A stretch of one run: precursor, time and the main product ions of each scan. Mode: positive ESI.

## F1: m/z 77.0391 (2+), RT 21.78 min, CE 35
50.0159 (248), 50.5132 (173), 50.7153 (181), 51.0237 (999), 52.5899 (148), 57.3269 (175), 60.8763 (160), 69.2415 (178), 77.0392 (769), 95.0495 (953), 105.0449 (306), 109.0537 (164), 116.0881 (184)

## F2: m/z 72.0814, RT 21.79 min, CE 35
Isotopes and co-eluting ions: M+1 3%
53.0393 (9), 55.0550 (208), 56.0503 (10), 57.0581 (66), 72.0815 (999)

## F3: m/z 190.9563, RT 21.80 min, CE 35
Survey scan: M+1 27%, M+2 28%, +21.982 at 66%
167.0726 (37), 190.9563 (999)

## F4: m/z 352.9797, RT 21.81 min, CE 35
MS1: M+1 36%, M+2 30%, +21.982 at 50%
192.9897 (622), 211.0001 (460), 215.9717 (198), 216.0057 (572), 216.1726 (301), 216.1850 (999), 234.0160 (512), 239.0212 (233), 310.7786 (139), 326.8843 (225)

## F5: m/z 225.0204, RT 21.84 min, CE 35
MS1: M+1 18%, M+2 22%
96.0813 (175), 116.9886 (33), 134.9989 (577), 139.1232 (43), 153.0094 (618), 158.0149 (601), 175.9920 (42), 176.0254 (999), 179.0057 (62), 181.0304 (96), 199.0411 (121), 202.0216 (37), 208.1802 (100), 215.0122 (194)

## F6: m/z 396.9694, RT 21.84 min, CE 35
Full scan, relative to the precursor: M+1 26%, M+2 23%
139.9421 (324), 156.0372 (329), 192.9893 (999), 210.0432 (327), 210.9999 (703), 216.0051 (392), 234.0162 (435), 239.0214 (354), 326.8864 (673), 370.8980 (505), 387.8380 (401)

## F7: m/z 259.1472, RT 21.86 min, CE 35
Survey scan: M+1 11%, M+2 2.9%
90.0207 (111), 194.9785 (117), 199.1488 (119), 209.9679 (352), 212.9638 (160), 212.9762 (999), 212.9888 (491), 217.1591 (112), 217.9299 (114), 226.9062 (120), 230.9327 (265), 235.9921 (685), 236.0047 (301), 253.9800 (119)

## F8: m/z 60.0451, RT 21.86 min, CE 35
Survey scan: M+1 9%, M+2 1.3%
60.0451 (999), 60.0815 (7)

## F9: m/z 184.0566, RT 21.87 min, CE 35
117.0511 (560), 118.0352 (278), 135.0615 (417), 136.0453 (320), 136.9963 (303), 137.9973 (999), 143.0302 (240), 155.0067 (527), 156.0077 (956), 161.0135 (326), 161.0406 (715), 161.0591 (170), 179.0238 (540), 179.0507 (265)

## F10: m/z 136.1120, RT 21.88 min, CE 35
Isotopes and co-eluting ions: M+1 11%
121.0887 (28), 136.1120 (999)

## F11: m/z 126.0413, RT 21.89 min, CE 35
72.0567 (134), 84.9603 (156), 85.0514 (280), 101.0254 (902), 102.0222 (999), 102.9707 (138), 103.0192 (210), 103.0258 (861), 119.0358 (427), 120.0327 (825), 121.0151 (900), 121.0358 (485)

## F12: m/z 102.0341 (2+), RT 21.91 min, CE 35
56.9656 (342), 58.0659 (42), 59.0611 (57), 60.9584 (999), 67.5106 (113), 70.0133 (63), 74.0607 (142), 74.0972 (61), 76.5158 (77), 78.9976 (67), 79.0185 (364), 88.0237 (300), 97.0081 (758), 120.0238 (189)

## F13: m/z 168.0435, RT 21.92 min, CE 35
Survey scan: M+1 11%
84.0119 (76), 100.0246 (37), 101.0256 (44), 102.0223 (835), 104.0015 (39), 120.0327 (657), 122.0118 (302), 140.0040 (35), 140.0224 (148), 143.0485 (39), 145.0277 (999), 163.0201 (62), 163.0383 (385), 168.0432 (93)

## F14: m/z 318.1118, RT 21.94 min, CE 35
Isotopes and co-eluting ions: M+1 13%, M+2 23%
217.1574 (91), 219.0178 (109), 230.0329 (138), 248.0437 (480), 254.0331 (231), 268.0482 (110), 270.0646 (195), 272.0439 (155), 272.0804 (147), 288.0755 (152), 290.0904 (737), 295.0959 (720), 313.1064 (999), 318.1122 (88)

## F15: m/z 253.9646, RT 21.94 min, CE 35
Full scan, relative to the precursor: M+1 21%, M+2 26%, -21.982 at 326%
58.0013 (36), 136.0536 (28), 209.0014 (28), 212.9382 (949), 214.2467 (243), 214.2600 (152), 230.9487 (999), 248.9466 (366), 253.9644 (145)

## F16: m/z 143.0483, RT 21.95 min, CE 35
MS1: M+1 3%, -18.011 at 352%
60.9585 (87), 95.0497 (185), 97.0081 (176), 100.0371 (49), 102.0224 (79), 118.0353 (151), 120.0238 (999), 136.0454 (138), 137.9981 (164), 138.0345 (118)

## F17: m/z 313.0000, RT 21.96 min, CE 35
91.0547 (999), 134.9989 (283), 149.0231 (288), 153.0093 (482), 158.0149 (477), 176.0255 (837), 181.0307 (235), 193.1329 (162), 199.0413 (387), 218.7451 (536), 271.9301 (148), 286.9063 (593), 289.9395 (398), 304.9165 (465)

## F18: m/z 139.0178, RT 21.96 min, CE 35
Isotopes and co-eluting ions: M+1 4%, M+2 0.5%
56.9656 (999), 97.9917 (273), 98.9093 (83), 116.0022 (341), 134.0126 (160)

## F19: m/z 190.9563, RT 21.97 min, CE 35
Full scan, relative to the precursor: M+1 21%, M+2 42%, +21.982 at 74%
95.9881 (31), 105.9060 (34), 113.9396 (35), 190.9564 (999)

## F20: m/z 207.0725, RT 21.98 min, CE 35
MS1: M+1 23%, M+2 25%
65.8938 (155), 79.9051 (158), 81.0857 (167), 100.0249 (383), 122.9803 (198), 127.0985 (180), 143.0301 (999), 161.0409 (441), 180.9606 (231), 198.9710 (434)

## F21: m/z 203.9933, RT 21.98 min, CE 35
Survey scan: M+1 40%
91.0521 (35), 136.9497 (52), 154.9981 (999), 160.0032 (42), 161.9272 (38), 162.9289 (59), 173.0087 (257), 178.0141 (665), 180.9086 (124), 198.8765 (40), 198.9194 (85), 201.0300 (53)

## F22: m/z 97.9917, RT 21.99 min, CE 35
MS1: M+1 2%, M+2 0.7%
56.9656 (999)

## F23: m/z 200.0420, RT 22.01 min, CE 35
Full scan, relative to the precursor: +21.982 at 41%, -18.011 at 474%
132.9661 (325), 135.9920 (145), 135.9998 (660), 150.9764 (449), 152.9741 (232), 154.0101 (775), 158.0149 (149), 159.0156 (633), 168.9871 (175), 170.9843 (122), 176.9805 (222), 176.9887 (202), 177.0264 (999), 194.9868 (702)

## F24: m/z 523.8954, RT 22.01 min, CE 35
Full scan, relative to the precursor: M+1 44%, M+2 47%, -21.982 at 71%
55.0341 (210), 89.9390 (211), 99.0765 (208), 119.0260 (212), 125.0400 (208), 132.8764 (224), 157.1503 (209), 190.7841 (268), 231.0053 (216), 272.9615 (999), 293.3128 (211), 352.3779 (232), 380.1064 (285), 480.7371 (238)

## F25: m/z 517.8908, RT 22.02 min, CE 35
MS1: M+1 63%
50.0381 (76), 214.0291 (999), 214.0421 (307), 236.0798 (111), 515.3860 (105)

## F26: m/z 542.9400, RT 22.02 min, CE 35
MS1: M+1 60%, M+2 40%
53.0110 (260), 66.9611 (265), 72.0420 (280), 76.9089 (269), 96.0605 (257), 103.8523 (255), 179.2074 (285), 220.2441 (999), 291.9612 (369), 302.2361 (326), 324.2525 (278), 379.1465 (445)

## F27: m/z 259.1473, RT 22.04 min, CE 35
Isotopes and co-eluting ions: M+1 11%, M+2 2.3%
73.0536 (120), 208.9669 (123), 209.9676 (325), 212.9615 (187), 212.9762 (999), 212.9885 (716), 217.1589 (275), 217.9925 (125), 226.9284 (155), 230.9329 (326), 235.9921 (837), 236.0045 (339), 248.9442 (263), 253.9798 (164)

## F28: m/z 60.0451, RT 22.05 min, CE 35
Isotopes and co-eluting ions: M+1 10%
60.0451 (999), 60.0815 (7)

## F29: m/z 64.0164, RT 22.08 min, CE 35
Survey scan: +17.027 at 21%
61.5306 (999)

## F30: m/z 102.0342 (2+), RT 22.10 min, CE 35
56.9655 (403), 59.0611 (70), 60.9584 (999), 67.5106 (124), 74.0607 (229), 74.0969 (94), 76.5158 (73), 78.9975 (83), 79.0185 (413), 88.0236 (263), 90.5262 (66), 97.0080 (825), 120.0237 (208), 120.0323 (76)

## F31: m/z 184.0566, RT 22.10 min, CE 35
117.0510 (478), 118.0351 (422), 135.0615 (396), 136.0456 (358), 136.9966 (282), 137.9973 (864), 143.0301 (253), 155.0067 (341), 156.0077 (999), 161.0132 (343), 161.0406 (662), 161.0590 (190), 179.0237 (514), 179.0509 (264)

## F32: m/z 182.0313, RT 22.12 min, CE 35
56.9656 (72), 99.9710 (184), 117.9814 (284), 118.0350 (52), 134.9989 (172), 135.9917 (584), 135.9997 (840), 141.0508 (116), 153.0094 (197), 154.0101 (999), 159.0077 (78), 159.0157 (315), 159.0615 (181), 177.0262 (498)

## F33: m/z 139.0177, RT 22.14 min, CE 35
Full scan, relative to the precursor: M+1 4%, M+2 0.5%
56.9656 (999), 73.0377 (103), 89.0500 (79), 97.9917 (246), 116.0020 (290), 134.0125 (201)

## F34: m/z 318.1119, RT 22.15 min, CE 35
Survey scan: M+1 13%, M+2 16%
201.0067 (87), 215.0128 (224), 230.0329 (128), 248.0435 (478), 254.0329 (225), 268.0486 (95), 270.0639 (203), 272.0432 (107), 272.0797 (149), 288.0747 (138), 290.0902 (707), 295.0958 (789), 313.1063 (999), 318.1117 (96)

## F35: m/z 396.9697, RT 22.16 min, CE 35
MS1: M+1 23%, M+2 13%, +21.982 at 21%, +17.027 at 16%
101.9496 (271), 192.9894 (999), 210.9999 (599), 216.0057 (401), 239.0215 (353), 274.9601 (500), 287.6836 (344), 312.9179 (348), 326.8867 (502), 370.8974 (453)

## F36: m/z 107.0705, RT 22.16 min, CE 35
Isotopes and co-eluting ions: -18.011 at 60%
60.9720 (691), 75.8928 (791), 75.9505 (999), 76.9114 (695), 91.0546 (860)

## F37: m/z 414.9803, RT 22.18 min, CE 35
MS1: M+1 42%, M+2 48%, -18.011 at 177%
71.9383 (250), 119.0855 (999), 165.0585 (210), 251.9802 (902)

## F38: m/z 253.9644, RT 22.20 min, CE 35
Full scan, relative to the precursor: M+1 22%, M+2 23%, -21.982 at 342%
78.9860 (31), 83.0863 (29), 98.8534 (30), 107.9729 (30), 180.9603 (35), 212.9383 (906), 214.2549 (414), 230.9487 (999), 248.9468 (356), 253.9648 (127)

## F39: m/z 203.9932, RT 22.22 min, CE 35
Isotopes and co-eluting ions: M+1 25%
73.9697 (41), 136.9874 (58), 154.9981 (999), 160.0032 (65), 173.0087 (324), 177.0218 (47), 178.0140 (661), 180.9090 (155), 198.9194 (88)

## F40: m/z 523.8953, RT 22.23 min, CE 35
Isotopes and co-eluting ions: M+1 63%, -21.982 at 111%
97.0901 (322), 141.9200 (353), 149.0692 (360), 200.9729 (315), 224.9551 (325), 241.7487 (352), 254.2364 (339), 262.3161 (388), 269.2347 (370), 272.9614 (999), 319.7731 (424), 339.2764 (353), 404.3267 (411)

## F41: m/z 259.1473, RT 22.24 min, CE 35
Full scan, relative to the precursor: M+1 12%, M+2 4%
50.9924 (113), 191.9579 (134), 194.9501 (144), 209.9676 (189), 212.9325 (117), 212.9762 (999), 212.9886 (596), 217.1585 (115), 226.9311 (124), 230.9326 (153), 231.1755 (115), 235.9923 (532), 236.0040 (185), 253.9795 (151)

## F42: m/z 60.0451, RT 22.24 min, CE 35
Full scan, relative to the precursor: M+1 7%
60.0451 (999), 60.0815 (6)

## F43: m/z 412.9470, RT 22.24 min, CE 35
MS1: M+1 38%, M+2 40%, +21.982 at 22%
58.9894 (119), 117.9027 (94), 204.8923 (118), 214.2255 (374), 214.2383 (999), 251.7421 (106), 252.9775 (132), 272.1206 (136), 272.9611 (289), 279.2795 (102), 342.8635 (140), 379.7758 (99)

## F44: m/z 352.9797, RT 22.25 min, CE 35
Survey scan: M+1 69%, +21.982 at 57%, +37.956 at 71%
101.8877 (181), 192.9891 (999), 211.0000 (746), 216.0054 (930), 234.0160 (519), 251.9371 (203), 312.9579 (197), 326.0937 (223), 326.8846 (360), 327.7371 (195)

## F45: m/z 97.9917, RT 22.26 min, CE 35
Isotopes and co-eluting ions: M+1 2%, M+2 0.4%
56.9655 (999)

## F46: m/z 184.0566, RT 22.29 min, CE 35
117.0512 (440), 118.0351 (384), 135.0615 (569), 136.0454 (333), 136.9965 (350), 137.9973 (884), 143.0302 (203), 155.0069 (420), 156.0077 (999), 161.0132 (330), 161.0408 (818), 161.0591 (188), 179.0237 (547), 179.0512 (270)

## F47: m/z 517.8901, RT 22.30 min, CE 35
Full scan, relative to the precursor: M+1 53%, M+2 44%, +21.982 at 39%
68.9839 (860), 98.0938 (694), 100.1109 (829), 117.0795 (779), 157.9641 (834), 159.9323 (770), 201.0618 (758), 305.9862 (999), 320.8688 (868)

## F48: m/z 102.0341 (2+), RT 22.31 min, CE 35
56.9655 (338), 58.0659 (83), 60.9584 (999), 67.5106 (116), 74.0607 (212), 74.0971 (86), 76.5158 (106), 78.9977 (64), 79.0184 (444), 88.0237 (340), 90.5263 (46), 97.0080 (848), 120.0239 (159), 120.0326 (76)

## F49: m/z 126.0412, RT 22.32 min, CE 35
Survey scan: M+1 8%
83.0149 (108), 85.0514 (293), 100.0246 (126), 101.0255 (685), 102.0223 (999), 103.0256 (656), 119.0359 (527), 120.0327 (881), 121.0151 (929), 121.0361 (843)

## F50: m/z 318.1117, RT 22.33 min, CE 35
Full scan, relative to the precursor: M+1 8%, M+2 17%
201.0068 (61), 219.0171 (78), 230.0332 (88), 248.0437 (471), 254.0329 (288), 268.0487 (88), 270.0644 (213), 272.0436 (149), 272.0805 (173), 288.0746 (172), 290.0901 (775), 295.0958 (782), 313.1064 (999), 318.1121 (83)

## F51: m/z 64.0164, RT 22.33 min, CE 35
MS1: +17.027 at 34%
50.9652 (968), 54.6272 (939), 59.1646 (999)

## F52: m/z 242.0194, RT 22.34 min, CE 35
151.9773 (130), 174.9557 (112), 194.9871 (240), 195.9878 (999), 212.9976 (220), 213.9886 (202), 213.9984 (970), 218.0031 (77), 218.9664 (584), 219.0037 (381), 222.1828 (72), 236.9474 (120), 236.9683 (128), 237.0151 (449)

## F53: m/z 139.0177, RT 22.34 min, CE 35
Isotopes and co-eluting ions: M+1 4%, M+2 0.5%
56.9051 (74), 56.9655 (999), 77.9779 (73), 79.0952 (70), 94.1123 (81), 97.9916 (175), 116.0020 (230), 117.1046 (66), 134.0125 (260), 137.1408 (81)

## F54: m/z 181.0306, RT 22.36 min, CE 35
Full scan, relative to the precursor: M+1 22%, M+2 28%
116.9886 (42), 134.9989 (834), 153.0094 (999), 158.0148 (317), 176.0254 (496), 181.0309 (23)

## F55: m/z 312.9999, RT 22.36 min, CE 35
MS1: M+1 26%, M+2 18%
91.0547 (999), 134.9989 (165), 149.0231 (307), 153.0095 (245), 157.9901 (113), 158.0148 (397), 176.0255 (619), 181.0304 (267), 191.2079 (113), 199.0413 (272), 271.9294 (165), 286.9060 (439), 289.9403 (290), 304.9164 (453)

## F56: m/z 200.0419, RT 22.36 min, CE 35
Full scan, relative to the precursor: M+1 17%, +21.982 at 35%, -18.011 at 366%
117.9814 (270), 132.9658 (300), 135.9997 (572), 150.9766 (519), 152.9738 (254), 153.0095 (149), 154.0101 (881), 159.0156 (635), 168.9873 (277), 176.0255 (145), 176.9802 (288), 177.0264 (999), 182.0320 (172), 194.9869 (595)

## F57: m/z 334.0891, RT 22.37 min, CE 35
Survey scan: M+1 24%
64.0325 (41), 112.0269 (40), 145.1051 (41), 246.0111 (55), 270.0465 (47), 286.0420 (124), 288.0574 (999), 304.0522 (130), 306.0680 (644), 311.0736 (94)

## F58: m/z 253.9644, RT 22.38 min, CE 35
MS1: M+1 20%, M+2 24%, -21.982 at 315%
142.9255 (31), 189.8993 (30), 212.9383 (880), 219.0828 (128), 230.9488 (999), 248.9466 (413), 253.9646 (150)

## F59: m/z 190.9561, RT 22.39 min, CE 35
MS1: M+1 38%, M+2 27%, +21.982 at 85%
56.4112 (35), 64.2907 (32), 64.4866 (34), 75.3469 (32), 80.6005 (35), 82.0545 (33), 82.4341 (33), 83.8351 (34), 102.6716 (41), 106.9722 (31), 118.2856 (37), 123.6475 (37), 137.3329 (40), 190.9563 (999)

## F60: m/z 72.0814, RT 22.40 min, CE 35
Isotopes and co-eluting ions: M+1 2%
53.0394 (7), 55.0550 (216), 56.0502 (7), 57.0581 (71), 72.0814 (999)

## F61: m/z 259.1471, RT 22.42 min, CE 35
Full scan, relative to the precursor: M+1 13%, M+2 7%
57.0706 (164), 183.1869 (95), 194.7958 (124), 209.9678 (207), 212.9609 (131), 212.9761 (999), 212.9887 (679), 217.1587 (101), 226.9088 (146), 230.9639 (135), 230.9992 (133), 232.9482 (102), 235.9919 (706), 236.0047 (411)

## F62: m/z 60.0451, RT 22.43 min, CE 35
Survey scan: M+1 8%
60.0451 (999), 60.0814 (6)

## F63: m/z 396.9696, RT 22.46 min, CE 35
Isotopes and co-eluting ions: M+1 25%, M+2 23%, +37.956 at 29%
95.0824 (229), 192.9895 (279), 207.2539 (169), 211.0000 (249), 213.2556 (163), 214.8433 (999), 214.8565 (775), 216.0054 (423), 234.0161 (285), 293.7689 (184), 319.9441 (195), 326.8860 (480), 370.8961 (299), 379.8695 (232)

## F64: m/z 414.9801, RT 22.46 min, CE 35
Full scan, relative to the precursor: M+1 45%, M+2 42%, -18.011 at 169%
107.0917 (271), 119.0858 (925), 174.9425 (269), 207.9278 (244), 226.9404 (284), 238.2082 (243), 248.1517 (238), 251.9810 (999), 292.9579 (328), 344.8851 (402), 356.0556 (314), 393.2812 (246)

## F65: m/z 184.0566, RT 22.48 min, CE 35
117.0511 (560), 118.0351 (268), 135.0614 (434), 136.0456 (267), 136.9962 (269), 137.9973 (713), 143.0304 (213), 143.0484 (199), 155.0067 (336), 156.0078 (999), 161.0132 (341), 161.0407 (721), 179.0237 (500), 179.0514 (278)

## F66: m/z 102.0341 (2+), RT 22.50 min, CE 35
56.9655 (390), 58.0660 (47), 59.0612 (80), 60.9584 (999), 67.5106 (218), 74.0607 (276), 74.0971 (111), 76.5158 (116), 78.9977 (94), 79.0185 (465), 88.0237 (323), 97.0080 (966), 120.0240 (193), 141.0918 (46)

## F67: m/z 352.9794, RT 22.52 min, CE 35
120.0485 (73), 133.9665 (75), 172.8193 (71), 192.9893 (442), 201.1136 (80), 211.0000 (281), 214.1197 (999), 216.0057 (239), 234.0163 (249), 239.0214 (141), 272.1491 (73), 286.3559 (94), 308.8879 (86), 326.8862 (136)

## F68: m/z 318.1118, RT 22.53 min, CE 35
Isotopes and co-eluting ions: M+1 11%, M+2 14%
219.0176 (109), 230.0335 (128), 248.0436 (460), 254.0327 (245), 268.0491 (70), 270.0646 (197), 272.0435 (147), 272.0793 (154), 286.0596 (72), 288.0750 (222), 290.0902 (794), 295.0956 (746), 313.1064 (999), 318.1117 (123)

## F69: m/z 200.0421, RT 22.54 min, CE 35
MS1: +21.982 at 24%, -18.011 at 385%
132.9662 (217), 134.0126 (155), 135.9998 (651), 150.9763 (526), 152.9741 (132), 154.0101 (910), 159.0158 (606), 176.0257 (134), 176.9516 (161), 176.9807 (266), 176.9889 (156), 177.0262 (999), 194.9866 (564), 200.0426 (194)

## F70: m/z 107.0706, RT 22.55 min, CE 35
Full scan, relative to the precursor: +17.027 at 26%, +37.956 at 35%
54.2079 (720), 57.4535 (717), 72.2381 (819), 91.0547 (999)

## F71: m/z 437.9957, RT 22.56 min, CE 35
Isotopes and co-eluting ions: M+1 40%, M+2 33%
78.9767 (83), 81.0244 (72), 83.0473 (72), 97.9038 (65), 121.9631 (74), 159.1279 (87), 165.8559 (71), 201.0951 (69), 214.1494 (999), 274.9598 (407), 289.9698 (76), 302.0002 (155), 346.1880 (72), 435.7649 (73)

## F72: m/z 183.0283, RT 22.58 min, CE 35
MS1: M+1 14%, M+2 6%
110.0715 (27), 118.9861 (49), 135.9919 (33), 135.9999 (32), 136.9964 (802), 153.0092 (25), 154.0102 (45), 155.0068 (999), 160.0123 (306), 178.0229 (497), 183.0278 (20)

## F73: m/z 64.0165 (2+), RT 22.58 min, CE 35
51.7233 (634), 55.8056 (614), 56.3642 (587), 57.0533 (692), 58.4173 (743), 58.9774 (664), 61.3189 (704), 75.2864 (698), 75.3666 (669), 75.4207 (717), 78.7797 (643), 107.9977 (700), 123.6499 (999)

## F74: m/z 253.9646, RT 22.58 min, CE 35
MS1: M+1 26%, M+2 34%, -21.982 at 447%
56.9455 (31), 62.9228 (30), 69.0705 (34), 129.8728 (35), 137.0347 (35), 170.7871 (34), 189.0242 (31), 212.9382 (969), 217.8339 (31), 230.9488 (999), 248.1836 (31), 248.9466 (400), 253.9648 (132)

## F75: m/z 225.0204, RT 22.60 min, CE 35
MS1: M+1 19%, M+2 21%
70.0658 (34), 96.0812 (173), 134.9989 (622), 139.1230 (46), 153.0094 (706), 158.0148 (699), 175.9916 (34), 176.0254 (999), 179.0054 (87), 181.0310 (98), 199.0410 (120), 202.0216 (28), 208.1802 (98), 219.9998 (66)

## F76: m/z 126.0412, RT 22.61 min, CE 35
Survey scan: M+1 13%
62.9519 (127), 70.0661 (113), 85.0514 (268), 100.0245 (133), 101.0255 (781), 102.0223 (912), 103.0257 (770), 119.0358 (596), 120.0144 (159), 120.0327 (785), 121.0151 (999), 121.0360 (654)

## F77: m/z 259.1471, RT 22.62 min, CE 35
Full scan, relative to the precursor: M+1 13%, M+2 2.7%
63.9882 (114), 171.2048 (133), 191.9570 (155), 209.9676 (451), 212.9639 (155), 212.9759 (999), 212.9883 (676), 216.9489 (119), 226.9121 (140), 230.9323 (158), 230.9987 (187), 235.9920 (589), 236.0041 (380), 253.9679 (127)

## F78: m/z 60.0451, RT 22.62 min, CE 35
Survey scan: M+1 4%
60.0451 (999), 60.0815 (7)

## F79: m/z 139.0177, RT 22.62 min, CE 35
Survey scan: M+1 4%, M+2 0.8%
56.9655 (999), 60.0512 (87), 76.9266 (76), 97.9380 (79), 97.9917 (156), 116.0022 (289), 134.0124 (248)

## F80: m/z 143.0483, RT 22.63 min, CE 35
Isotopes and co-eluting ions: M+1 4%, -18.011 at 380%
60.9585 (54), 62.9918 (48), 95.0496 (139), 97.0080 (142), 99.9749 (50), 102.0224 (91), 117.0511 (56), 118.0351 (100), 120.0238 (999), 120.0326 (150), 135.0618 (77), 136.0455 (118), 137.9979 (113), 138.0344 (143)

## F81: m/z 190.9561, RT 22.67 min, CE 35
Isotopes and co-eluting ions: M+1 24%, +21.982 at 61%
53.0082 (40), 76.8929 (34), 158.8122 (35), 173.0963 (39), 190.9564 (999)

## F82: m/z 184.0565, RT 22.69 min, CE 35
117.0511 (429), 118.0351 (333), 135.0615 (328), 136.0454 (265), 136.9963 (361), 137.9972 (849), 143.0302 (292), 155.0068 (306), 156.0078 (999), 161.0134 (274), 161.0406 (703), 161.0591 (133), 179.0238 (410), 179.0508 (266)

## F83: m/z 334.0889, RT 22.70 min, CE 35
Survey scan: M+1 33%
66.9978 (47), 93.9846 (44), 108.0754 (47), 112.9194 (45), 113.9675 (52), 121.8490 (42), 234.9949 (55), 270.0466 (65), 286.0417 (125), 288.0574 (999), 300.9306 (52), 306.0678 (679), 311.0732 (145), 329.0839 (74)

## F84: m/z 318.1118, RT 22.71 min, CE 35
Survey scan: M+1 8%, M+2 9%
214.1134 (161), 214.1264 (145), 230.0333 (145), 248.0438 (463), 254.0334 (306), 268.0487 (84), 270.0646 (229), 272.0443 (173), 272.0797 (179), 288.0747 (185), 290.0905 (728), 295.0960 (749), 313.1067 (999), 318.1122 (108)

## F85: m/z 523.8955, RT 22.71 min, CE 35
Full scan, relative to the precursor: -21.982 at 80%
58.9031 (271), 67.0855 (253), 84.0164 (252), 121.8543 (346), 218.0412 (999), 218.0548 (584), 272.9615 (932), 282.7623 (295), 301.9944 (382), 334.0627 (318), 371.0097 (280)

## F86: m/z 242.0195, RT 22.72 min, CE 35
151.9772 (100), 169.9876 (109), 174.9930 (92), 194.9871 (186), 195.9880 (999), 212.9981 (210), 213.9887 (204), 213.9982 (829), 218.0025 (90), 218.9663 (608), 219.0036 (567), 231.9995 (98), 236.9681 (118), 237.0153 (324)

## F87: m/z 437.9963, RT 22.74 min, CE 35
67.0019 (151), 221.0898 (492), 242.1434 (165), 274.9598 (999), 280.9353 (178), 347.2372 (157), 427.7958 (163), 427.9393 (149)

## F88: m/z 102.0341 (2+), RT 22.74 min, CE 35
56.9655 (316), 58.0659 (48), 59.0611 (46), 60.9584 (999), 67.5106 (159), 74.0607 (168), 74.0971 (49), 76.5157 (39), 78.9977 (70), 79.0185 (414), 88.0237 (324), 90.5264 (61), 97.0080 (877), 120.0238 (235)

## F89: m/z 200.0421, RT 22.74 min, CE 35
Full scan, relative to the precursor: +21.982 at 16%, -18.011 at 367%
117.9813 (153), 132.9662 (138), 135.9997 (558), 150.9764 (568), 152.9737 (231), 154.0101 (620), 159.0160 (508), 168.9868 (146), 176.0251 (159), 176.9509 (190), 176.9803 (238), 177.0264 (999), 194.9865 (511), 200.0430 (163)

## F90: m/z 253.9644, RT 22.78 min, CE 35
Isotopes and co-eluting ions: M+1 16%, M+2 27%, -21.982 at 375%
63.9063 (32), 65.9049 (43), 208.0519 (35), 212.9383 (968), 220.8787 (77), 220.8905 (67), 230.9487 (999), 239.7576 (31), 241.8474 (34), 248.9469 (427), 253.9646 (134)

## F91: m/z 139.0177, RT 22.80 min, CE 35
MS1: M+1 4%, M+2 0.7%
56.9656 (999), 96.0907 (100), 97.9296 (98), 97.9916 (177), 116.0022 (366), 134.0125 (251)

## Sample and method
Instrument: Q Exactive
Method: HILIC positive mode DDA
Run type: blank
Study: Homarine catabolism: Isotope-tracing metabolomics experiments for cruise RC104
